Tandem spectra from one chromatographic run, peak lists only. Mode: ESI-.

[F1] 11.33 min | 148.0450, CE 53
strong (>30%): 50.269 56.588 61.545 93.044 93.897 97.720

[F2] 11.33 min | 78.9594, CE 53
strong (>30%): 78.959
weak (<5%): 62.964 63.986

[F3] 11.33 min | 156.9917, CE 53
strong (>30%): 78.959
medium (5-30%): 110.987

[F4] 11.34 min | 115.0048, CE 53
strong (>30%): 51.895 53.938 71.014 91.990

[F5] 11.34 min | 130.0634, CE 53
strong (>30%): 90.045 91.991
medium (5-30%): 78.904 89.044

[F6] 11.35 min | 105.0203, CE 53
strong (>30%): 59.014 91.989 91.994 105.021

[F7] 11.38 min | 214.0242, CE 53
strong (>30%): 53.763 63.205 63.491 74.462 88.041 91.993 124.591 156.208

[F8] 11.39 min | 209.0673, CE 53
strong (>30%): 79.955 91.991 114.012 165.895 169.927

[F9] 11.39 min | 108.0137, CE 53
strong (>30%): 63.963
weak (<5%): 64.970

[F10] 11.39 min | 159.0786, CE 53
strong (>30%): 88.041 91.990 115.089 159.079

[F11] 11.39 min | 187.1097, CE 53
strong (>30%): 89.032 91.992 145.100
medium (5-30%): 60.449 77.671 98.588

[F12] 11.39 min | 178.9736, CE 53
strong (>30%): 78.959
medium (5-30%): 91.989 101.100 110.988

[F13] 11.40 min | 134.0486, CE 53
strong (>30%): 53.038 71.014 72.017 88.041 116.008 134.049

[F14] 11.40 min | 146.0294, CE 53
strong (>30%): 54.205 55.483 68.907 74.668 83.413 92.604 102.058 111.943

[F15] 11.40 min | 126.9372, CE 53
strong (>30%): 73.911 82.947 91.992 120.155

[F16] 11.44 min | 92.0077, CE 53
strong (>30%): 56.689 59.069 60.444 62.669 69.257 69.866

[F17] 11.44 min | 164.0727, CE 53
strong (>30%): 72.009 91.993 147.047 164.073
medium (5-30%): 86.067

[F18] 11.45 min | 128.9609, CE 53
strong (>30%): 57.578 62.390 71.141 71.538 84.944 91.990

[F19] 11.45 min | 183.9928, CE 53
strong (>30%): 68.996 69.999
medium (5-30%): 56.010 100.119

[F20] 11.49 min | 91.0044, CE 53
strong (>30%): 51.384 53.834 62.425 67.677 72.657 85.634

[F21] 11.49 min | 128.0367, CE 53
strong (>30%): 128.037
medium (5-30%): 84.695 91.556 91.993 111.890 114.438
weak (<5%): 53.228 103.509

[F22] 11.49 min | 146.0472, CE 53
strong (>30%): 103.061 129.041
medium (5-30%): 61.988 102.057

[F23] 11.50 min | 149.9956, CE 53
strong (>30%): 53.304 71.696 131.553 137.998 149.996

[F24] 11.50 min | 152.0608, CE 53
strong (>30%): 107.068 134.051 152.062
medium (5-30%): 91.991 130.011

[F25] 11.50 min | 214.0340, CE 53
strong (>30%): 102.057 128.037 146.047 168.029
medium (5-30%): 126.165

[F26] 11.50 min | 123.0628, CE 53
strong (>30%): 75.013 77.029 91.989 91.994
medium (5-30%): 74.072 79.972

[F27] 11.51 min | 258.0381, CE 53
strong (>30%): 78.960 102.057
medium (5-30%): 51.945 56.952 69.038 75.924 91.992 96.928 146.047

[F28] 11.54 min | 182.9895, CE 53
strong (>30%): 68.996
medium (5-30%): 112.987

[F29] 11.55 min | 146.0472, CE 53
strong (>30%): 72.724 91.988 91.993 93.853 104.062 107.429 123.427

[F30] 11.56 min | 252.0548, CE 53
strong (>30%): 54.451 55.417 61.094 70.041 71.159 86.709 109.427 125.517 143.213 158.218

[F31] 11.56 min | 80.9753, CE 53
strong (>30%): 53.862 59.188 71.546 78.271

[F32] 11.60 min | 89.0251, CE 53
strong (>30%): 89.025
weak (<5%): 50.592 51.437 63.992 68.662 71.014

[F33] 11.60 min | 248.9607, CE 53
strong (>30%): 112.987
medium (5-30%): 84.991 91.990
weak (<5%): 91.994

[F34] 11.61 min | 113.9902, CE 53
strong (>30%): 50.510 55.932 56.104 60.608 71.173 89.322 97.493 109.431

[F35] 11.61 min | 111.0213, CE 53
strong (>30%): 78.959 111.021

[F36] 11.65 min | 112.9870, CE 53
strong (>30%): 60.911 68.996 84.992 112.987

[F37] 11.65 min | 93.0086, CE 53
strong (>30%): 51.971 65.437 67.207 67.875

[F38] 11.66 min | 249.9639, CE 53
strong (>30%): 91.991 112.987 113.991 129.132

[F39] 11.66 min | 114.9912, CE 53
strong (>30%): 91.989 91.996
medium (5-30%): 64.351 65.269 67.213 75.172 76.192 111.597

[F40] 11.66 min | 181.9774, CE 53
strong (>30%): 56.908 58.544 73.286 91.992 113.990 123.511 126.172 137.449 143.771

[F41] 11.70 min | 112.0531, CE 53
strong (>30%): 112.053
medium (5-30%): 50.589 91.992 106.208
weak (<5%): 55.183 62.195 67.226 108.846

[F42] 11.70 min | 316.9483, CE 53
strong (>30%): 51.021 65.077 91.993 112.987 113.991 163.150

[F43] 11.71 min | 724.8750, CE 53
strong (>30%): 112.987
medium (5-30%): 59.896 69.006 69.898 91.992 396.228 452.921 588.903

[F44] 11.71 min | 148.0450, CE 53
strong (>30%): 75.020 91.992
medium (5-30%): 54.916 75.080

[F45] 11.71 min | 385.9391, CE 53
strong (>30%): 91.993
medium (5-30%): 56.890 82.881 112.987 155.989 171.863 312.007

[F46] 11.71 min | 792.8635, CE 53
strong (>30%): 112.987
medium (5-30%): 84.992 272.291 510.859

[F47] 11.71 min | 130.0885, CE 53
strong (>30%): 61.988 88.041 91.989 130.089

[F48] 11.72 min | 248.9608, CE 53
strong (>30%): 63.966 77.148 82.784 83.652 85.658 91.992 117.548 121.672 141.202 142.908

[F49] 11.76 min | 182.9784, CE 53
strong (>30%): 68.996
medium (5-30%): 112.987

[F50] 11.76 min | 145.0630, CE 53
strong (>30%): 58.030 91.993 102.055 127.053 128.037 145.063

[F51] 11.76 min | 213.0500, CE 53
strong (>30%): 91.990 127.053 145.063
medium (5-30%): 52.036 96.053

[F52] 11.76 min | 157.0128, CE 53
strong (>30%): 78.960 89.025 91.990
medium (5-30%): 63.071 72.929 103.036

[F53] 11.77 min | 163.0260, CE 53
strong (>30%): 62.899 78.073 111.902 124.110 154.905

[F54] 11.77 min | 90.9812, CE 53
strong (>30%): 55.865 62.316

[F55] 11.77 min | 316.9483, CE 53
strong (>30%): 71.018 102.950 261.116 268.791

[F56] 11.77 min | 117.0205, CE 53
strong (>30%): 73.030
medium (5-30%): 50.543 53.442 55.462 75.871 91.991 117.021

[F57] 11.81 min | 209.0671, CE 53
strong (>30%): 53.920 66.944 67.226 81.690

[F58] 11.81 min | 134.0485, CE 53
strong (>30%): 91.993 107.038 134.049
medium (5-30%): 51.022 62.007 65.048 74.035 91.989 92.027 109.080

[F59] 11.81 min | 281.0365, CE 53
strong (>30%): 145.063
medium (5-30%): 51.017 74.025 91.989 127.053 213.049 250.958

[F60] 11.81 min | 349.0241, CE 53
strong (>30%): 91.994 127.053 145.063
medium (5-30%): 58.030 84.046

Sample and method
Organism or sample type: Mus musculus
MS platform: Thermo Q Exactive Orbitrap
Study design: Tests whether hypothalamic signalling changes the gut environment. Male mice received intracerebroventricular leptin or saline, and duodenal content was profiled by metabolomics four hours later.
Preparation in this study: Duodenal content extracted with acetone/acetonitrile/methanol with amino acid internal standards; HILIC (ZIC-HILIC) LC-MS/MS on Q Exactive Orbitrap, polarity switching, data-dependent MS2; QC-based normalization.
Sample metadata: material: duodenum intestinal content; treatment: vehicle (saline); time: 4 h after injection; chromatography: HILIC; Merck SeQuant ZIC-HILIC (150 x 2.1 mm, 5 µm)
Data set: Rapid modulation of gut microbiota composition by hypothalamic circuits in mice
